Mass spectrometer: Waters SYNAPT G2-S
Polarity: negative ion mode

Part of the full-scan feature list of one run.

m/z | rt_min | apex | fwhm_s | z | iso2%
152.035 | 1.93 | 3.6e3 | 6 | - | -
275.023 | 1.93 | 3.5e3 | 5 | - | -
274.039 | 1.93 | 3.5e3 | 4 | - | -
145.050 | 1.93 | 2.8e3 | 3 | - | -
217.108 | 1.93 | 2.7e3 | 4 | - | -
137.024 | 1.93 | 2.7e3 | 4 | - | -
280.086 | 1.93 | 2.4e3 | 6 | - | -
639.119 | 1.93 | 1.7e3 | 5 | - | -
202.108 | 1.93 | 1.5e3 | 6 | - | -
363.130 | 1.93 | 1.1e3 | 19 | - | -
187.061 | 1.93 | 8.3e2 | 25 | - | -
204.069 | 1.93 | 8.1e2 | 3 | - | -
343.100 | 1.93 | 6.3e2 | 9 | - | -
162.056 | 1.95 | 2.5e3 | 4 | - | -
281.080 | 1.95 | 1.3e3 | 5 | - | -
382.058 | 1.95 | 1.1e3 | 5 | - | -
421.045 | 1.95 | 7.0e2 | 7 | - | -
423.024 | 1.95 | 6.3e2 | 5 | - | -
291.110 | 1.95 | 4.5e2 | 6 | - | -
400.962 | 1.97 | 4.4e3 | 3 | - | -
264.091 | 1.97 | 3.5e3 | 4 | - | -
249.007 | 1.97 | 2.7e3 | 3 | - | -
609.146 | 1.97 | 1.9e3 | 3 | - | -
389.091 | 1.97 | 1.8e3 | 3 | - | -
471.161 | 1.97 | 1.5e3 | 3 | - | -
189.351 | 1.97 | 8.5e2 | 4 | - | -
298.141 | 1.97 | 6.5e2 | 7 | - | -
330.033 | 1.99 | 4.0e3 | 4 | - | -
193.035 | 1.99 | 2.9e3 | 6 | - | -
188.093 | 1.99 | 2.3e3 | 3 | - | -
176.037 | 1.99 | 1.7e3 | 6 | - | -
417.102 | 1.99 | 1.3e3 | 8 | - | -
389.146 | 1.99 | 1.3e3 | 4 | - | -
333.120 | 1.99 | 1.2e3 | 6 | - | -
593.151 | 1.99 | 1.0e3 | 7 | - | -
284.026 | 1.99 | 8.9e2 | 8 | - | -
715.232 | 1.99 | 6.2e2 | 11 | - | -
306.101 | 2.00 | 4.0e3 | 5 | - | -
403.198 | 2.00 | 3.8e3 | 4 | - | -
175.097 | 2.00 | 2.6e3 | 3 | - | -
419.192 | 2.00 | 2.5e3 | 5 | - | -
244.976 | 2.00 | 2.4e3 | 5 | - | -
276.092 | 2.00 | 1.4e3 | 5 | - | -
165.019 | 2.00 | 9.6e2 | 10 | - | -
649.152 | 2.00 | 7.8e2 | 9 | - | -
348.112 | 2.00 | 6.1e2 | 9 | - | -
361.149 | 2.00 | 5.9e2 | 5 | - | -
385.080 | 2.00 | 4.9e2 | 8 | - | -
369.029 | 2.00 | 4.5e2 | 6 | - | -
379.034 | 2.02 | 3.5e3 | 4 | - | -
300.019 | 2.02 | 3.2e3 | 4 | - | -
402.135 | 2.02 | 3.0e3 | 5 | - | -
343.103 | 2.02 | 2.9e3 | 6 | - | -
261.088 | 2.02 | 2.7e3 | 7 | - | -
509.040 | 2.02 | 2.7e3 | 11 | - | -
353.087 | 2.02 | 2.5e3 | 5 | - | -
337.151 | 2.02 | 2.5e3 | 5 | - | -
355.105 | 2.02 | 1.9e3 | 7 | - | -
307.103 | 2.02 | 1.6e3 | 4 | - | -
209.030 | 2.02 | 1.3e3 | 13 | - | -
288.092 | 2.02 | 6.8e2 | 10 | - | -
392.138 | 2.02 | 5.6e2 | 7 | - | -
265.093 | 2.02 | 5.5e2 | 6 | - | -
333.007 | 2.02 | 5.4e2 | 5 | - | -
263.059 | 2.02 | 5.3e2 | 8 | - | -
195.030 | 2.02 | 4.6e2 | 14 | - | -
349.148 | 2.02 | 4.2e2 | 7 | - | -
191.019 | 2.05 | 4.0e3 | 6 | - | -
217.107 | 2.05 | 2.7e3 | 5 | - | -
417.177 | 2.05 | 2.6e3 | 12 | 1 | -
178.984 | 2.05 | 2.5e3 | 5 | - | -
492.191 | 2.05 | 1.6e3 | 4 | - | -
607.130 | 2.05 | 1.5e3 | 4 | - | -
309.011 | 2.05 | 1.3e3 | 10 | - | -
321.083 | 2.05 | 1.3e3 | 5 | - | -
231.087 | 2.05 | 1.2e3 | 7 | - | -
431.154 | 2.05 | 1.1e3 | 4 | - | -
186.077 | 2.05 | 1.1e3 | 7 | - | -
372.131 | 2.05 | 1.0e3 | 4 | - | -
219.123 | 2.05 | 9.9e2 | 11 | - | -
338.129 | 2.05 | 9.8e2 | 8 | - | -
147.029 | 2.05 | 9.2e2 | 8 | - | -
420.189 | 2.05 | 8.8e2 | 8 | - | -
213.077 | 2.05 | 5.9e2 | 12 | - | -
318.066 | 2.05 | 5.6e2 | 10 | - | -
304.087 | 2.05 | 5.1e2 | 9 | - | -
523.148 | 2.05 | 4.7e2 | 5 | - | -
148.042 | 2.07 | 4.1e3 | 7 | - | -
445.078 | 2.07 | 3.2e3 | 5 | - | -
228.087 | 2.07 | 3.0e3 | 5 | - | -
325.094 | 2.07 | 2.5e3 | 5 | - | -
307.085 | 2.07 | 2.3e3 | 3 | - | -
269.045 | 2.07 | 2.2e3 | 5 | - | -
128.035 | 2.07 | 1.8e3 | 8 | - | -
142.050 | 2.07 | 1.8e3 | 3 | - | -
103.003 | 2.07 | 1.5e3 | 8 | - | -
161.024 | 2.07 | 8.7e2 | 15 | - | -
157.014 | 2.07 | 8.5e2 | 7 | - | -
129.019 | 2.07 | 6.2e2 | 8 | - | -
296.060 | 2.07 | 4.8e2 | 10 | - | -
164.071 | 2.07 | 4.2e2 | 8 | - | -
173.009 | 2.07 | 4.0e2 | 8 | - | -
229.017 | 2.08 | 3.8e3 | 6 | - | -
356.098 | 2.08 | 3.6e3 | 5 | - | -
165.055 | 2.08 | 3.2e3 | 6 | - | -
216.087 | 2.08 | 3.1e3 | 4 | - | -
256.976 | 2.08 | 3.0e3 | 4 | - | -
387.131 | 2.08 | 2.7e3 | 7 | 1 | -
253.071 | 2.08 | 1.8e3 | 6 | - | -
289.002 | 2.08 | 1.8e3 | 5 | - | -
209.045 | 2.08 | 1.6e3 | 6 | - | -
289.056 | 2.08 | 6.4e2 | 11 | - | -
591.173 | 2.08 | 4.4e2 | 6 | - | -
274.129 | 2.10 | 2.6e3 | 6 | - | -
195.066 | 2.10 | 2.3e3 | 7 | - | -
332.081 | 2.10 | 2.1e3 | 3 | - | -
317.033 | 2.10 | 1.3e3 | 11 | - | -
394.074 | 2.10 | 1.2e3 | 3 | - | -
211.061 | 2.10 | 9.2e2 | 8 | - | -
631.181 | 2.10 | 7.2e2 | 5 | - | -
383.098 | 2.12 | 3.6e3 | 4 | - | -
131.071 | 2.12 | 3.4e3 | 4 | - | -
191.035 | 2.12 | 3.1e3 | 4 | - | -
114.092 | 2.12 | 2.2e3 | 3 | - | -
291.018 | 2.12 | 1.8e3 | 3 | - | -
363.167 | 2.12 | 1.6e3 | 11 | - | -
258.135 | 2.12 | 1.4e3 | 8 | - | -
244.028 | 2.12 | 1.4e3 | 4 | - | -
429.141 | 2.12 | 1.4e3 | 6 | - | -
565.158 | 2.12 | 1.3e3 | 4 | - | -
411.091 | 2.12 | 1.3e3 | 5 | - | -
244.976 | 2.12 | 5.9e2 | 4 | - | -
510.044 | 2.12 | 4.7e2 | 41 | - | -
335.134 | 2.13 | 2.8e3 | 5 | - | -
189.113 | 2.13 | 2.8e3 | 6 | - | -
364.016 | 2.13 | 2.6e3 | 4 | - | -
200.093 | 2.13 | 1.8e3 | 4 | - | -
355.103 | 2.13 | 1.8e3 | 6 | - | -
152.011 | 2.13 | 9.1e2 | 6 | - | -
172.097 | 2.13 | 8.9e2 | 7 | - | -
373.113 | 2.13 | 6.8e2 | 7 | - | -
192.982 | 2.13 | 5.0e2 | 9 | - | -
189.004 | 2.13 | 4.9e2 | 12 | - | -
187.097 | 2.13 | 4.5e2 | 7 | - | -
201.076 | 2.13 | 3.1e2 | 9 | - | -
176.017 | 2.15 | 2.7e3 | 4 | - | -
315.018 | 2.15 | 2.6e3 | 4 | - | -
176.001 | 2.15 | 1.9e3 | 4 | - | -
259.119 | 2.15 | 1.6e3 | 4 | - | -
399.139 | 2.15 | 1.4e3 | 4 | - | -
351.166 | 2.15 | 1.2e3 | 4 | - | -
264.984 | 2.15 | 1.2e3 | 4 | - | -
405.212 | 2.15 | 1.1e3 | 5 | - | -
211.027 | 2.15 | 1.1e3 | 7 | - | -
299.023 | 2.15 | 1.0e3 | 9 | - | -
243.123 | 2.15 | 8.5e2 | 10 | - | -
352.106 | 2.15 | 5.8e2 | 17 | - | -
457.182 | 2.17 | 3.8e3 | 5 | - | -
324.969 | 2.17 | 3.4e3 | 3 | - | -
661.181 | 2.17 | 2.7e3 | 3 | - | -
255.088 | 2.17 | 2.4e3 | 4 | - | -
123.045 | 2.17 | 2.0e3 | 6 | - | -
215.092 | 2.17 | 1.2e3 | 6 | - | -
129.055 | 2.19 | 4.1e3 | 5 | - | -
528.987 | 2.19 | 4.1e3 | 5 | - | -
445.077 | 2.19 | 3.0e3 | 4 | - | -
385.114 | 2.19 | 2.5e3 | 5 | - | -
269.045 | 2.19 | 2.4e3 | 4 | - | -
357.120 | 2.19 | 2.0e3 | 5 | - | -
178.087 | 2.19 | 2.0e3 | 5 | - | -
282.968 | 2.19 | 1.6e3 | 5 | - | -
287.150 | 2.19 | 1.1e3 | 12 | - | -
327.072 | 2.19 | 1.1e3 | 12 | - | -
373.151 | 2.19 | 6.6e2 | 9 | - | -
285.133 | 2.19 | 4.2e2 | 10 | - | -
116.035 | 2.20 | 3.0e3 | 5 | - | -
317.124 | 2.20 | 2.7e3 | 6 | - | -
181.050 | 2.20 | 2.2e3 | 6 | - | -
320.117 | 2.20 | 1.6e3 | 5 | - | -
137.060 | 2.20 | 1.3e3 | 6 | - | -
123.008 | 2.20 | 1.2e3 | 8 | - | -
371.097 | 2.20 | 1.2e3 | 4 | - | -
391.160 | 2.20 | 1.2e3 | 14 | - | -
223.061 | 2.20 | 1.1e3 | 6 | - | -
189.076 | 2.20 | 1.0e3 | 7 | - | -
378.156 | 2.20 | 8.2e2 | 9 | - | -
404.201 | 2.20 | 8.0e2 | 6 | - | -
257.101 | 2.20 | 7.0e2 | 6 | - | -
107.050 | 2.20 | 6.8e2 | 17 | - | -
363.165 | 2.23 | 4.0e3 | 7 | - | -
449.108 | 2.23 | 2.4e3 | 5 | - | -
647.177 | 2.23 | 2.2e3 | 7 | - | -
563.139 | 2.23 | 1.9e3 | 4 | - | -
377.144 | 2.23 | 1.3e3 | 12 | - | -
345.118 | 2.23 | 1.3e3 | 11 | - | -
403.161 | 2.23 | 1.2e3 | 13 | - | -
229.118 | 2.23 | 6.2e2 | 7 | - | -
303.054 | 2.23 | 3.7e2 | 8 | - | -
389.181 | 2.25 | 4.1e3 | 7 | - | -
480.003 | 2.25 | 3.3e3 | 7 | - | -
